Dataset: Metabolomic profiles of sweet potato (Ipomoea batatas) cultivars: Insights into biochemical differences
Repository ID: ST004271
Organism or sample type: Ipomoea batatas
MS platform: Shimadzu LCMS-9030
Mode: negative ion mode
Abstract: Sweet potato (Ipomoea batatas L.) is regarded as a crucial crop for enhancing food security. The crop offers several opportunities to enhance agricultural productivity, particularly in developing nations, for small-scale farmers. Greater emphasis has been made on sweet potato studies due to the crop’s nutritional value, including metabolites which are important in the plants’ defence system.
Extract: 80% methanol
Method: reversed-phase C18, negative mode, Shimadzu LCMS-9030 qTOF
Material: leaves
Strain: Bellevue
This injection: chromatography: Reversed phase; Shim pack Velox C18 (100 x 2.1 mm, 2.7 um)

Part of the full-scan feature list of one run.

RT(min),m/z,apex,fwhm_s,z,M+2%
6.87,299.2597,1.1e3,8,-,-
6.87,714.2484,1.0e3,21,-,-
6.87,576.7665,9.2e2,2,-,-
6.87,597.2907,8.6e2,6,-,-
6.88,577.5147,3.8e3,5,-,-
6.88,576.1982,2.6e3,7,-,-
6.88,581.1240,1.2e3,4,-,-
6.88,477.2817,2.6e3,7,1,-
6.88,629.2284,1.4e3,4,1,-
6.88,771.3127,1.3e3,5,-,-
6.88,579.8750,2.2e3,3,-,-
6.88,579.8350,1.8e3,1,-,-
6.88,580.8653,1.1e3,1,-,-
6.89,579.2137,2.7e3,14,-,-
6.90,580.9762,1.3e3,2,-,-
6.90,574.7165,9.9e2,1,-,-
6.90,576.7529,9.8e2,2,-,-
6.90,575.1919,3.2e3,7,-,-
6.90,580.1343,1.8e3,3,-,-
6.91,605.2297,1.0e3,6,-,-
6.91,573.2916,1.2e3,5,-,-
6.91,503.2430,1.5e3,8,-,-
6.92,579.8859,1.5e3,6,-,-
6.92,566.3380,8.8e2,6,-,-
6.93,579.1579,2.5e3,6,-,-
6.93,554.2739,3.5e3,16,-,-
6.93,613.3014,1.2e3,6,-,-
6.93,554.3024,1.0e3,6,-,-
6.93,279.2336,9.7e2,5,-,-
6.94,579.8311,1.8e3,5,-,-
6.94,580.9746,1.2e3,2,-,-
6.94,515.3236,2.5e3,6,-,-
6.94,579.8684,1.5e3,2,-,-
6.95,647.2620,3.7e3,21,-,-
6.95,474.3812,1.9e3,3,-,-
6.95,615.2493,1.1e3,5,-,-
6.95,577.6082,1.3e3,1,-,-
6.95,580.9569,1.2e3,2,-,-
6.96,552.3040,2.3e3,6,-,-
6.96,781.2331,9.8e2,14,-,-
6.96,637.2268,9.7e2,9,-,-
6.96,594.4017,1.3e3,2,-,-
6.96,621.2406,1.2e3,4,-,-
6.96,578.3941,3.2e3,3,-,-
6.97,577.5526,2.4e3,4,-,-
6.97,561.4630,2.1e3,2,-,-
6.97,279.1639,1.7e3,9,-,-
6.97,594.4366,1.4e3,1,-,-
6.97,694.2033,1.0e3,5,-,-
6.98,577.4845,2.7e3,2,-,-
6.98,578.8738,2.1e3,2,-,-
6.98,561.4470,1.3e3,4,-,-
6.99,542.2516,2.4e3,9,-,-
6.99,693.2002,2.1e3,7,-,-
6.99,577.9199,1.8e3,2,-,-
6.99,579.4126,3.0e3,1,-,-
6.99,593.5343,1.0e3,3,-,-
7.00,661.2625,3.7e3,10,-,-
7.00,431.3445,2.5e3,1,-,-
7.00,593.5507,9.3e2,2,-,-
7.01,577.5271,2.3e3,5,-,-
7.01,384.2766,1.4e3,5,-,-
7.01,577.6745,9.7e2,1,-,-
7.01,578.2346,2.1e3,2,-,-
7.01,594.1436,1.0e3,3,-,-
7.01,578.0592,2.0e3,3,-,-
7.01,594.4340,1.6e3,1,-,-
7.01,596.2842,1.4e3,7,-,-
7.02,578.1145,3.8e3,1,-,-
7.02,504.3108,3.6e3,9,-,-
7.02,295.2283,1.3e3,5,-,-
7.02,578.0950,2.1e3,4,-,-
7.02,577.0416,1.4e3,1,-,-
7.02,578.8552,1.1e3,1,-,-
7.02,567.1970,1.0e3,13,-,-
7.02,578.5523,1.5e3,2,-,-
7.02,863.4509,1.3e3,5,-,-
7.02,715.3695,1.1e3,6,-,-
7.02,577.6429,1.1e3,3,-,-
7.03,531.1469,2.5e3,12,-,-
7.03,577.8402,2.1e3,1,-,-
7.03,578.4947,1.4e3,2,-,-
7.03,577.7991,1.6e3,2,-,-
7.03,811.3458,1.4e3,5,-,-
7.03,662.2646,1.4e3,9,-,-
7.03,577.5359,1.3e3,2,-,-
7.03,679.3929,1.3e3,6,-,-
7.04,593.4430,1.9e3,6,-,-
7.04,578.0238,1.7e3,2,-,-
7.04,863.3883,1.4e3,14,1,-
7.04,555.2723,1.3e3,17,-,-
7.04,499.2697,2.3e3,7,-,-
7.04,593.4105,1.6e3,1,-,-
7.04,577.7722,9.4e2,2,-,-
7.04,578.4299,2.6e3,2,-,-
7.04,594.4070,1.6e3,2,-,-
7.04,532.1494,1.2e3,9,-,-
7.04,578.5396,1.1e3,2,-,-
7.04,797.3287,8.9e2,5,-,-
7.05,511.2092,2.4e3,11,-,-
7.05,594.4262,1.4e3,3,-,-
7.05,578.0127,1.1e3,2,-,-
7.05,578.5799,1.0e3,1,-,-
7.05,578.3849,1.6e3,1,-,-
7.05,543.1472,1.6e3,9,-,-
7.06,577.4334,3.0e3,2,-,-
7.06,577.1427,2.8e3,1,-,-
7.06,577.8380,1.0e3,2,-,-
7.06,950.5543,1.3e3,7,-,-
7.06,431.3621,2.0e3,8,-,-
7.07,577.5667,1.1e3,4,-,-
7.07,766.5272,1.9e3,7,-,-
7.07,951.5583,8.7e2,6,-,-
7.07,531.3187,3.6e3,6,-,-
7.07,506.3075,2.1e3,5,-,-
7.08,995.5466,2.6e3,6,-,-
7.08,987.5178,8.8e2,5,-,-
7.08,764.5288,2.1e3,8,-,-
7.08,701.3567,1.1e3,10,-,-
7.08,443.3479,2.6e3,2,-,-
7.08,985.5171,2.0e3,5,-,-
7.09,762.5306,1.7e3,8,-,-
7.09,577.3952,1.3e3,5,-,-
7.09,578.1354,1.1e3,1,-,-
7.09,636.2628,1.8e3,8,1,-
7.09,532.3221,1.4e3,5,-,-
7.09,650.2786,1.1e3,9,1,-
7.10,593.4167,2.3e3,2,-,-
7.10,519.2737,2.0e3,10,-,-
7.10,632.3199,1.4e3,8,-,-
7.10,986.5214,1.1e3,5,-,-
7.10,831.5059,1.2e3,18,1,-
7.10,996.5494,1.7e3,5,-,-
7.12,431.3306,1.2e3,4,-,-
7.12,569.2749,8.6e2,8,-,-
7.13,419.2214,3.3e3,9,1,-
7.13,897.4298,9.4e2,7,-,-
7.13,993.4041,1.4e3,6,-,-
7.13,500.2125,1.3e3,13,-,-
7.14,554.3042,1.5e3,9,-,-
7.14,522.2753,1.4e3,7,-,-
7.14,527.3008,1.7e3,6,-,-
7.14,126.9047,1.3e3,24,-,-
7.14,539.3356,1.0e3,4,-,-
7.14,994.4053,8.7e2,4,-,-
7.14,907.4576,1.2e3,5,-,-
7.15,621.2377,2.2e3,5,-,-
7.15,443.3587,1.5e3,2,-,-
7.15,375.1851,1.7e3,6,-,-
7.16,321.2109,1.2e3,5,-,-
7.16,622.2406,8.8e2,6,-,-
7.17,587.3450,1.0e3,11,-,-
7.18,579.1610,3.3e3,1,-,-
7.18,275.1688,2.2e3,9,-,-
7.19,579.5715,1.7e3,1,-,-
7.19,580.4461,1.5e3,1,-,-
7.19,580.0509,1.2e3,1,-,-
7.19,579.4015,9.0e2,5,-,-
7.19,595.4552,2.6e3,2,-,-
7.19,580.4332,2.4e3,1,-,-
7.19,637.2418,1.8e3,7,-,-
7.19,580.1329,1.4e3,2,-,-
7.19,579.9394,1.2e3,2,-,-
7.20,579.8841,1.3e3,1,-,-
7.20,580.4286,3.8e3,2,1,-
7.20,579.0943,2.0e3,2,-,-
7.20,580.0856,1.3e3,3,-,-
7.20,596.0078,1.2e3,1,-,-
7.20,581.0058,1.1e3,2,-,-
7.20,581.0729,1.0e3,8,-,-
7.20,580.0388,1.8e3,1,-,-
7.20,595.9457,1.0e3,4,-,-
7.20,579.8329,8.9e2,3,-,-
7.21,596.1530,1.2e3,1,-,-
7.21,580.8723,1.2e3,3,-,-
7.21,733.2185,9.5e2,5,-,-
7.21,580.1420,2.3e3,5,1,-
7.21,271.2283,1.4e3,5,-,-
7.21,579.6646,1.3e3,2,-,-
7.21,596.9178,1.1e3,3,-,-
7.21,580.8918,1.1e3,4,-,-
7.21,580.1993,1.1e3,4,-,-
7.21,580.7205,1.1e3,10,-,-
7.21,595.5574,1.5e3,2,-,-
7.21,597.0361,1.4e3,3,-,-
7.22,696.2187,1.2e3,5,-,-
7.22,580.5923,1.0e3,2,1,-
7.22,596.8045,9.2e2,5,3,-
7.22,697.2171,8.9e2,6,-,-
7.22,596.4129,2.1e3,3,-,-
7.22,596.4909,1.7e3,2,-,-
7.22,869.3764,1.2e3,11,-,-
7.22,580.0203,1.1e3,2,-,-
7.22,595.7086,1.0e3,2,2,-
7.22,595.8507,1.0e3,2,-,-
7.22,580.1899,2.0e3,2,-,-
7.22,595.6774,1.2e3,1,3,-
7.22,596.9497,9.0e2,5,-,-
7.23,581.4125,1.4e3,3,-,-
7.23,596.2021,1.4e3,3,-,-
